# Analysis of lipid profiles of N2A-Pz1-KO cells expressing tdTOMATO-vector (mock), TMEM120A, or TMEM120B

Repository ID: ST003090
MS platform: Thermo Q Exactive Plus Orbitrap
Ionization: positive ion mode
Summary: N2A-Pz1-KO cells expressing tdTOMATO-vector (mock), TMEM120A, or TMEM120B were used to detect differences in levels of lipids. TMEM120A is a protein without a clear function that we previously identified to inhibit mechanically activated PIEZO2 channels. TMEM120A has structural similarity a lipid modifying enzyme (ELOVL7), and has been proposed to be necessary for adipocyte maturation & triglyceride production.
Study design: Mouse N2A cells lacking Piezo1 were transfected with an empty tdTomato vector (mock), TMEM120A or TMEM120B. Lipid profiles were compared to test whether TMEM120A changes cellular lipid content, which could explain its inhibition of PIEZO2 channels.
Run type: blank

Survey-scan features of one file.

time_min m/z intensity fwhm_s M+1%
8.14 317.2315 3.4e4 18 -
8.14 362.2892 2.8e4 26 -
8.14 319.2259 2.2e4 9 -
8.14 650.0041 4.9e4 31 -
8.14 753.5171 3.3e4 7 -
8.14 399.1922 2.4e4 12 -
8.14 401.2866 2.2e4 10 -
8.14 412.3413 2.1e4 21 -
8.14 316.2111 2.1e4 8 -
8.14 408.3099 1.8e4 8 -
8.14 317.2106 1.8e4 6 -
8.15 318.3270 3.8e4 7 -
8.15 314.3046 3.1e4 20 -
8.15 358.2944 3.0e4 12 -
8.15 353.1735 2.5e4 9 -
8.15 318.2269 1.7e4 4 -
8.16 336.2738 4.0e4 24 -
8.16 359.3310 3.5e4 11 -
8.16 424.3625 2.6e4 12 -
8.16 397.3346 2.6e4 16 -
8.16 335.2185 2.5e4 31 -
8.16 428.2425 2.1e4 5 -
8.16 390.2839 1.7e4 9 -
8.16 402.3568 1.5e4 5 -
8.16 352.1596 1.4e4 6 -
8.17 402.3207 1.8e4 8 -
8.17 622.9735 1.6e4 5 -
8.17 448.2531 1.5e4 8 -
8.18 329.3155 4.7e4 6 -
8.18 460.2928 3.3e4 15 -
8.18 709.2875 3.0e4 13 -
8.18 422.2014 3.0e4 16 -
8.18 400.3414 2.8e4 20 -
8.18 504.3192 2.5e4 11 -
8.18 315.1349 2.4e4 18 -
8.18 414.3570 2.0e4 11 -
8.18 552.8962 1.9e4 8 -
8.18 309.2057 1.9e4 5 -
8.18 436.2532 1.7e4 3 -
8.19 400.3050 2.3e4 24 -
8.19 363.1874 2.2e4 7 -
8.19 439.1494 2.1e4 11 -
8.19 359.2056 1.9e4 15 -
8.19 451.9155 1.4e4 6 -
8.19 313.2129 1.4e4 3 -
8.20 325.2340 4.8e4 11 -
8.20 616.4619 2.9e4 12 -
8.20 346.1608 2.5e4 12 -
8.20 532.2857 2.3e4 12 -
8.20 372.2409 1.9e4 5 -
8.20 660.4877 1.5e4 4 -
8.21 372.1538 4.0e4 11 -
8.21 340.2476 2.4e4 13 -
8.21 305.2101 2.1e4 10 -
8.21 360.2373 1.9e4 7 -
8.21 572.4359 3.4e4 11 -
8.21 303.2523 3.0e4 17 -
8.21 402.2101 2.5e4 23 -
8.21 374.2528 2.5e4 17 -
8.21 371.1975 2.1e4 8 -
8.21 392.2272 1.8e4 5 -
8.21 414.2844 1.5e4 6 -
8.22 304.2476 4.5e4 30 -
8.22 331.2126 2.9e4 15 -
8.22 356.3152 2.6e4 13 -
8.22 370.3671 2.5e4 15 -
8.22 412.3777 2.3e4 17 -
8.22 332.2053 2.0e4 5 -
8.22 328.2837 1.9e4 2 -
8.22 597.8994 1.8e4 4 -
8.23 498.3991 4.8e4 20 32
8.23 312.2162 2.1e4 5 -
8.23 390.3204 1.9e4 10 -
8.23 376.3414 1.8e4 4 -
8.23 342.2632 1.5e4 10 -
8.23 485.2565 1.4e4 4 -
8.24 502.4108 2.5e4 13 -
8.24 374.9825 2.1e4 3 -
8.24 315.2523 1.8e4 8 -
8.24 615.8865 1.8e4 4 -
8.25 408.3675 3.3e4 9 -
8.25 337.2730 2.1e4 13 -
8.25 516.4266 2.1e4 6 -
8.25 390.3568 2.1e4 9 -
8.25 359.2185 1.9e4 16 -
8.25 542.2060 1.9e4 8 -
8.25 354.2477 1.8e4 6 -
8.25 502.3368 1.5e4 4 -
8.26 528.4097 5.1e4 11 -
8.26 306.2268 4.2e4 18 -
8.26 342.2996 2.8e4 30 -
8.26 396.3464 1.7e4 6 -
8.26 318.2269 1.6e4 3 -
8.26 573.4394 1.5e4 3 -
8.26 430.3517 1.5e4 6 -
8.27 440.2668 3.9e4 10 -
8.27 336.1680 1.8e4 8 -
8.27 488.3949 1.8e4 5 -
8.27 341.2681 1.6e4 4 -
8.27 364.2684 2.6e4 9 -
8.27 408.2947 1.9e4 6 -
8.27 321.2629 1.7e4 4 -
8.27 623.9723 1.6e4 4 -
8.27 325.1980 1.4e4 9 -
8.28 346.2945 2.3e4 34 -
8.28 323.2188 1.9e4 11 -
8.29 316.2477 4.2e4 48 -
8.29 422.3639 3.9e4 12 -
8.29 426.2759 2.4e4 7 -
8.30 396.3117 3.5e4 11 -
8.30 365.3447 2.7e4 9 -
8.30 339.1714 2.5e4 8 -
8.31 665.4652 4.7e4 10 -
8.31 487.3919 3.6e4 19 -
8.31 500.3340 3.0e4 5 -
8.31 395.1824 2.6e4 8 -
8.31 456.2865 2.6e4 3 -
8.31 358.1498 2.1e4 10 -
8.31 353.1735 2.0e4 2 -
8.31 303.2312 1.8e4 4 -
8.31 615.9231 1.8e4 4 -
8.32 339.2886 1.4e4 8 -
8.33 339.2137 4.1e4 25 -
8.33 344.2787 3.2e4 15 -
8.33 368.3152 3.2e4 6 -
8.33 338.2318 3.0e4 5 -
8.33 412.1511 2.9e4 7 -
8.33 333.3186 2.6e4 8 -
8.33 375.3078 2.3e4 4 -
8.34 335.2185 2.6e4 3 -
8.34 328.2111 2.5e4 5 -
8.34 442.2134 4.3e4 9 -
8.34 329.2079 3.7e4 9 -
8.34 407.1957 3.7e4 7 -
8.34 303.1950 2.6e4 8 -
8.35 339.2499 4.6e4 10 -
8.35 448.2537 3.3e4 5 -
8.35 398.2894 3.0e4 5 -
8.35 617.9781 2.8e4 9 -
8.35 360.2737 2.5e4 43 -
8.35 338.3411 2.4e4 28 -
8.36 842.4513 3.7e4 4 -
8.36 316.2840 3.6e4 11 -
8.36 777.3270 2.7e4 5 -
8.36 314.2764 2.3e4 7 -
8.36 324.2010 2.0e4 4 -
8.37 304.1668 2.5e4 11 -
8.38 307.2246 3.8e4 5 -
8.38 575.3394 2.8e4 4 -
8.39 330.2996 4.4e4 6 -
8.39 310.2215 3.9e4 4 -
8.40 358.2006 4.7e4 10 -
8.40 334.2945 3.7e4 11 -
8.40 361.1450 4.3e4 17 -
8.41 556.4406 5.0e4 13 -
8.41 375.3077 4.1e4 4 -
8.41 370.2005 3.8e4 11 -
8.41 327.2522 2.7e4 2 -
8.42 459.1891 3.6e4 5 -
8.43 308.2594 4.6e4 12 -
8.43 337.3134 4.6e4 13 -
8.43 361.2918 4.4e4 7 -
8.43 320.3152 3.8e4 10 -
8.44 378.0154 4.4e4 15 -
8.45 326.2531 5.7e4 39 -
8.46 619.9173 5.0e4 5 -
8.46 316.1981 4.6e4 9 -
8.46 684.4639 4.8e4 5 -
8.47 339.2884 5.7e4 7 -
8.47 316.2264 5.6e4 12 -
8.48 324.2737 5.5e4 6 -
8.48 459.1892 5.3e4 7 -
8.48 487.1881 4.7e4 8 -
8.48 401.1830 3.4e4 12 -
8.50 765.3994 5.8e4 10 -
8.50 344.3154 5.4e4 13 -
8.50 375.3080 5.3e4 10 -
8.50 359.1488 4.6e4 8 -
8.51 473.3425 5.8e4 15 -
8.51 378.4825 5.5e4 13 -
8.51 514.3859 5.3e4 5 -
8.51 533.2923 5.0e4 6 -
8.51 591.2494 4.6e4 8 -
8.51 318.2422 4.5e4 12 -
8.52 353.2511 5.5e4 3 -
8.52 474.3056 5.2e4 4 -
8.52 361.2968 4.8e4 9 -
8.52 553.8933 3.9e4 14 -
8.52 310.2298 3.7e4 10 -
8.53 337.1975 5.3e4 9 -
8.53 361.2914 4.7e4 6 -
8.53 597.9102 3.6e4 6 -
8.53 474.1538 3.5e4 5 -
8.53 317.1144 5.5e4 5 -
8.53 347.2058 4.9e4 6 -
8.53 391.1079 4.4e4 3 -
8.53 332.9936 4.3e4 9 -
8.53 384.3462 4.1e4 12 -
8.53 338.1075 3.9e4 6 -
8.53 378.1672 3.5e4 6 -
